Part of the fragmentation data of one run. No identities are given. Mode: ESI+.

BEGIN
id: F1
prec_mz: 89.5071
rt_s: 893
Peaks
- [78.0003:5]
- [86.0069:7]
- [87.0046:100]
END

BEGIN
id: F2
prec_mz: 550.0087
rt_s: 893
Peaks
- [115.9606:27]
- [133.9704:20]
- [229.9211:6]
- [525.9910:7]
- [526.9429:7]
- [526.9924:100]
- [527.4939:24]
- [527.9965:15]
- [538.4984:17]
- [539.5032:5]
END

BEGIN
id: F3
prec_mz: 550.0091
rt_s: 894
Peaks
- [115.9595:20]
- [133.9721:21]
- [151.9841:9]
- [525.9950:5]
- [526.9931:100]
- [527.4965:27]
- [527.9911:11]
- [528.4890:7]
- [536.9985:5]
- [538.5045:12]
END

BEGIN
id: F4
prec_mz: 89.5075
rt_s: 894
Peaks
- [77.9996:3]
- [87.0043:100]
END

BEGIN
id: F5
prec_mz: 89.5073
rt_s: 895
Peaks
- [77.9994:6]
- [86.0063:5]
- [87.0043:100]
END

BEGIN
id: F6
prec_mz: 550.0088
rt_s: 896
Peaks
- [113.9650:8]
- [115.9604:42]
- [133.9695:23]
- [151.9798:6]
- [184.9484:7]
- [247.9334:8]
- [470.9917:8]
- [526.9907:100]
- [527.4962:32]
- [538.4965:18]
END

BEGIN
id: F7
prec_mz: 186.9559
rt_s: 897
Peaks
- [107.9522:19]
- [114.9722:28]
- [116.9722:23]
- [117.9748:18]
- [118.9413:34]
- [128.9480:30]
- [153.9568:20]
- [163.9395:29]
- [179.9553:21]
- [181.9524:100]
END

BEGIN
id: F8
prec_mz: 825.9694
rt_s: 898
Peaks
- [238.9592:9]
- [263.9018:10]
- [265.8979:10]
- [431.9505:9]
- [469.9222:11]
- [581.9276:14]
- [693.9539:9]
- [695.9420:10]
- [711.9601:10]
- [825.9688:100]
END

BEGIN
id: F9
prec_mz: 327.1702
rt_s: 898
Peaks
- [225.0363:37]
- [241.0481:59]
- [245.8708:39]
- [259.0927:45]
- [263.9044:48]
- [271.0949:39]
- [281.9125:79]
- [282.8838:100]
- [283.8866:48]
- [302.9019:66]
END

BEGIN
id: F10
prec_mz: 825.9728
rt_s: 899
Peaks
- [247.9291:13]
- [263.9049:30]
- [337.8940:27]
- [449.9142:11]
- [469.9213:28]
- [581.9373:18]
- [582.9243:17]
- [693.9473:15]
- [695.9368:12]
- [825.9655:100]
END

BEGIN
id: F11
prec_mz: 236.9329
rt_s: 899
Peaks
- [169.9267:25]
- [183.9106:17]
- [185.9249:14]
- [186.9343:33]
- [195.9140:15]
- [203.9402:30]
- [204.9509:34]
- [213.9194:100]
- [217.9548:17]
- [231.9319:45]
END

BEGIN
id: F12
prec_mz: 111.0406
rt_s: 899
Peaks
- [78.0002:6]
- [86.0079:5]
- [87.0046:100]
- [88.0067:3]
- [90.9484:6]
- [96.0100:59]
- [97.0107:8]
- [99.0140:10]
- [99.9490:9]
- [105.0161:4]
END

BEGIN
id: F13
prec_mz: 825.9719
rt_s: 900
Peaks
- [263.8991:17]
- [320.9203:8]
- [447.9094:10]
- [469.9222:14]
- [561.9422:10]
- [579.9401:10]
- [581.9207:17]
- [583.9291:16]
- [693.9454:16]
- [825.9679:100]
END

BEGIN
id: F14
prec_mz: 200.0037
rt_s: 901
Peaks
- [90.9483:18]
- [106.9941:18]
- [114.9713:22]
- [128.9519:50]
- [135.9453:42]
- [146.9617:62]
- [153.9604:22]
- [158.9609:66]
- [176.0126:24]
- [176.9726:100]
END

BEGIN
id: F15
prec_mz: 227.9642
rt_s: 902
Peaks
- [114.9693:10]
- [128.9507:14]
- [136.9558:12]
- [145.9252:11]
- [163.9400:15]
- [174.9886:12]
- [175.0417:14]
- [181.9514:21]
- [186.9568:100]
- [204.9668:65]
END

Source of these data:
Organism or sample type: Citrus sinensis
Mass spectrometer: maXis 4G
Preparation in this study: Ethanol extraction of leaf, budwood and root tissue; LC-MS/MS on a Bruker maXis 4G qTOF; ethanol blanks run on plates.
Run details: disease rating: 1; health: Survivor; material: Leaf; strain: Hamlin scion; setting: orchard grove; genotype: rootstock Swingle; extract: ethanol
Project: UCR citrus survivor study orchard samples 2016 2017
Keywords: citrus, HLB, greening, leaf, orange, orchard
